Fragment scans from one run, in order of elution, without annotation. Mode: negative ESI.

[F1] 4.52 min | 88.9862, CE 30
{(59.0120;3), (60.9913;100), (71.0120;8), (88.9862;59)}

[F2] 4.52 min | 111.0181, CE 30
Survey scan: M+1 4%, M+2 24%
{(62.0256;1), (67.0171;1), (67.0283;1), (68.0122;3), (70.0122;1), (70.0279;2), (71.8800;1), (83.0483;1), (111.0181;100)}

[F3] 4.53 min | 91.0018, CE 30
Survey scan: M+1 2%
{(50.8963;37), (59.9006;44), (60.9913;68), (62.9955;100), (65.0126;68)}

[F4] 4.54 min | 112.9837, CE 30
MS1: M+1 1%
{(68.9939;100), (69.0328;20), (85.0275;20)}

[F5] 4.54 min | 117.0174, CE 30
{(59.0120;3), (69.0307;3), (71.0483;3), (72.0072;5), (73.0277;100), (74.0229;7), (99.0068;8), (99.9239;45), (100.9239;6), (117.0174;25)}

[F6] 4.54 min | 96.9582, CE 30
{(78.9572;100), (96.9582;45)}

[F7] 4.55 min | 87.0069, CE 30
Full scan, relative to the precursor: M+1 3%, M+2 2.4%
{(51.6962;2), (54.0216;2), (59.0122;3), (69.6173;3), (69.6209;4), (82.1663;2), (87.0069;100)}

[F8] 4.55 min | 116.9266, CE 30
{(72.0071;1), (73.0277;26), (74.0229;2), (74.0309;1), (99.0069;3), (99.9239;14), (100.9241;1), (116.9267;100)}

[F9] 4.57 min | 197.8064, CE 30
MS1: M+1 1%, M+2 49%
{(61.9866;8), (103.9183;20), (122.8922;5), (123.9000;5), (141.9107;13), (153.8982;7), (160.8403;36), (162.8373;95), (197.8064;100)}

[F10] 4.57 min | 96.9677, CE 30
{(78.9572;100), (96.9678;19)}

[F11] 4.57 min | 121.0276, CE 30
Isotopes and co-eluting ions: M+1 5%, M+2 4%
{(93.0327;1), (94.0280;20), (108.0198;1), (121.0276;100)}

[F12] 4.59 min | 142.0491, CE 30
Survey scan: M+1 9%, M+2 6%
{(99.0432;26), (142.0489;100)}

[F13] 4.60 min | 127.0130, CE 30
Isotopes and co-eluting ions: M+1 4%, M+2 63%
{(69.9348;6), (82.0279;30), (83.0118;4), (127.0130;100)}

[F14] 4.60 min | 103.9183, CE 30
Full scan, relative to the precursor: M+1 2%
{(59.0119;3), (72.0071;1), (72.9914;8), (74.0229;1), (75.0069;8), (87.9235;3), (103.9183;100)}

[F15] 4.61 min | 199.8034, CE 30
{(61.9867;5), (88.9863;5), (103.9183;12), (110.9680;11), (124.8892;3), (125.8968;3), (139.1109;3), (143.9076;8), (155.8950;5), (156.1006;2), (162.8374;69), (164.8344;59), (171.9024;3), (199.8034;100)}

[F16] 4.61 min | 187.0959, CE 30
{(59.0120;4), (61.9866;18), (78.9570;4), (87.9234;4), (99.9239;19), (115.9188;9), (116.9265;7), (122.8923;11), (125.0953;72), (125.8715;16), (126.0985;3), (141.8663;100), (157.8609;10), (159.8770;58), (187.0959;60)}

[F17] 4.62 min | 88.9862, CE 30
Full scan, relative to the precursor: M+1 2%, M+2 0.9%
{(60.9913;100), (71.0120;8), (87.0069;8), (88.9862;52)}

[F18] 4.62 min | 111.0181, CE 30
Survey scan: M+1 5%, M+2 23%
{(67.0171;1), (67.0281;1), (68.0124;1), (70.0150;1), (83.0117;1), (83.0485;1), (111.0181;100)}

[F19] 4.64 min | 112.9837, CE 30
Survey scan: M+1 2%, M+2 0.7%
{(68.9939;100), (69.0327;23), (85.0276;17), (112.9836;6)}

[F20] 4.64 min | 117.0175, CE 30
{(59.0119;4), (69.0311;3), (72.0073;6), (73.0277;100), (74.0229;8), (74.0309;3), (99.0068;9), (99.9239;62), (100.9240;6), (117.0174;26)}

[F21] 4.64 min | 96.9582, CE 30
{(78.9572;100), (96.9582;46)}

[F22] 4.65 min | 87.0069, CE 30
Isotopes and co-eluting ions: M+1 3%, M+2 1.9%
{(57.3140;2), (59.0120;3), (66.0332;2), (69.6188;8), (74.4660;2), (87.0069;100)}

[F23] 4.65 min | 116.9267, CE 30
{(59.0121;2), (72.0073;1), (73.0277;26), (74.0229;2), (99.0069;3), (99.9239;13), (100.9239;1), (116.9267;100)}

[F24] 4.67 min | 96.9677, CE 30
{(78.9572;100), (96.9678;17)}

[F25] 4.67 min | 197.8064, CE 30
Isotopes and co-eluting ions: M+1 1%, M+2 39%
{(61.9866;7), (103.9183;18), (122.8921;6), (123.9002;5), (141.9106;13), (153.8981;7), (160.8403;31), (162.8374;88), (169.9055;3), (197.8064;100)}

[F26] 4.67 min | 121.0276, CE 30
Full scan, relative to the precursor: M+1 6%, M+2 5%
{(66.0329;1), (93.0326;1), (94.0279;19), (108.0198;1), (121.0276;100)}

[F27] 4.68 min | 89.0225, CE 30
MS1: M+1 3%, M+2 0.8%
{(59.0121;1), (60.9913;39), (71.0120;4), (87.0068;1), (89.0225;100)}

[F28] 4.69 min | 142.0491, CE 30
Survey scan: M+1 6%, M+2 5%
{(91.0431;4), (95.9841;4), (99.0433;6), (114.0539;7), (142.0492;100)}

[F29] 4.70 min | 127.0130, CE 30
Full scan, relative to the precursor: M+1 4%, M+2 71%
{(69.9348;12), (82.0279;24), (83.0482;5), (84.0435;20), (127.0129;100)}

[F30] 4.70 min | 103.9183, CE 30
{(59.0120;3), (72.9913;10), (74.0228;2), (75.0069;9), (87.9235;4), (103.9183;100)}

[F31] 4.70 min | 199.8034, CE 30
{(61.9865;4), (88.9862;4), (103.9184;11), (110.9681;8), (124.8892;3), (125.8970;3), (139.1110;3), (143.9079;7), (155.8952;4), (156.1008;2), (162.8374;63), (164.8344;55), (199.8034;100)}

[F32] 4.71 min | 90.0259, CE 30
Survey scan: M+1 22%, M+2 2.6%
{(60.9913;17), (61.9946;13), (62.9955;9), (72.0155;2), (90.0259;100)}

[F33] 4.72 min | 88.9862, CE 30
{(59.0120;4), (60.9914;100), (71.0119;12), (87.0069;10), (88.9861;53)}

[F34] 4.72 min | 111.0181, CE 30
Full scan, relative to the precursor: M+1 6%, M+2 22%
{(67.0170;1), (67.0286;1), (68.0122;1), (70.0127;2), (78.9575;1), (83.0117;1), (83.0484;1), (93.8657;1), (97.8727;1), (111.0181;100)}

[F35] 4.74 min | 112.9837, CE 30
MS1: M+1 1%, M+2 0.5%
{(68.9938;100), (69.0327;24), (85.0275;19), (86.0228;3), (112.9840;7)}

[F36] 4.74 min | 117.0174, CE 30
{(59.0119;5), (69.0308;3), (72.0071;5), (73.0277;100), (74.0229;9), (74.0310;4), (99.0069;9), (99.9239;57), (100.9240;7), (117.0175;25)}

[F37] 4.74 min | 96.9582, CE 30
{(78.9572;100), (96.9582;49)}

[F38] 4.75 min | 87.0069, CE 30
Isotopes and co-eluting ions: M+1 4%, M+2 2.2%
{(59.0120;4), (69.6186;5), (87.0069;100)}

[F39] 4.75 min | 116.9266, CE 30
{(59.0119;1), (72.0072;1), (73.0277;23), (74.0230;2), (74.0310;1), (99.0070;2), (99.9239;13), (100.9241;2), (116.9266;100)}

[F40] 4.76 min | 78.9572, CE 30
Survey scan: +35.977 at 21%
{(63.9606;4), (78.9572;100)}

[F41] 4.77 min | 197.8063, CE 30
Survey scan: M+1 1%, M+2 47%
{(61.9866;7), (103.9183;17), (122.8924;5), (123.8999;4), (141.9107;12), (153.8982;6), (160.8403;33), (162.8373;83), (169.9052;3), (197.8064;100)}

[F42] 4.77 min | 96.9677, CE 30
{(78.9572;100), (96.9678;19)}

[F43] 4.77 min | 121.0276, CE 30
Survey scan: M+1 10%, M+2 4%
{(66.0331;1), (94.0280;17), (108.0197;1), (121.0276;100)}

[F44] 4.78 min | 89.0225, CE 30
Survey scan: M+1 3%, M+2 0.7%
{(59.0122;1), (60.9913;32), (71.0119;3), (89.0225;100)}

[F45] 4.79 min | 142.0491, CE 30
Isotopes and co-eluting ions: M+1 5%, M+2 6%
{(99.0435;11), (99.0793;5), (142.0492;100)}

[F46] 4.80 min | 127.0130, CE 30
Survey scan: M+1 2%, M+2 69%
{(69.9326;8), (69.9358;5), (82.0278;32), (83.0484;6), (84.0434;8), (86.0230;5), (127.0131;100)}

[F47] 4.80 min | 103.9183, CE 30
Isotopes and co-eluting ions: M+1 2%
{(59.0120;3), (72.9913;10), (75.0070;9), (87.9234;3), (103.9183;100)}

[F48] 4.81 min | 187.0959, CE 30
{(59.0118;4), (61.9865;19), (87.9237;5), (97.0639;4), (99.9240;19), (115.9189;12), (116.9267;8), (122.8923;14), (123.9445;3), (125.0953;84), (125.8713;14), (126.0985;6), (141.8663;100), (157.8613;10), (159.8770;66), (169.0853;4), (187.0958;67)}

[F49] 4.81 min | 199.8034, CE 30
{(61.9867;7), (88.9861;6), (103.9184;16), (110.9681;13), (124.8892;5), (125.8971;6), (139.1109;3), (143.9079;10), (155.8953;6), (156.0649;5), (156.1005;3), (162.8373;61), (164.8344;57), (171.9026;2), (199.8034;100)}

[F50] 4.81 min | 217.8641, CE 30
{(61.9866;9), (84.0435;5), (88.0386;12), (89.0225;26), (127.8683;100), (128.0334;46), (128.8761;7), (146.0444;9), (157.0753;10), (159.8582;78), (172.8662;6), (172.8818;8), (174.0755;19), (200.0546;9)}

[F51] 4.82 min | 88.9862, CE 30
{(60.9913;100), (71.0122;6), (88.9862;60)}

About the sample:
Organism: Homo sapiens
Time: 72 h pyruvate deprivation
Material: colorectal cancer cells
Treatment: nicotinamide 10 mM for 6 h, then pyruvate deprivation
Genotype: wild type (negative control shRNA)
Method: negative mode, HSS T3 reversed phase
Strain: RKO
Data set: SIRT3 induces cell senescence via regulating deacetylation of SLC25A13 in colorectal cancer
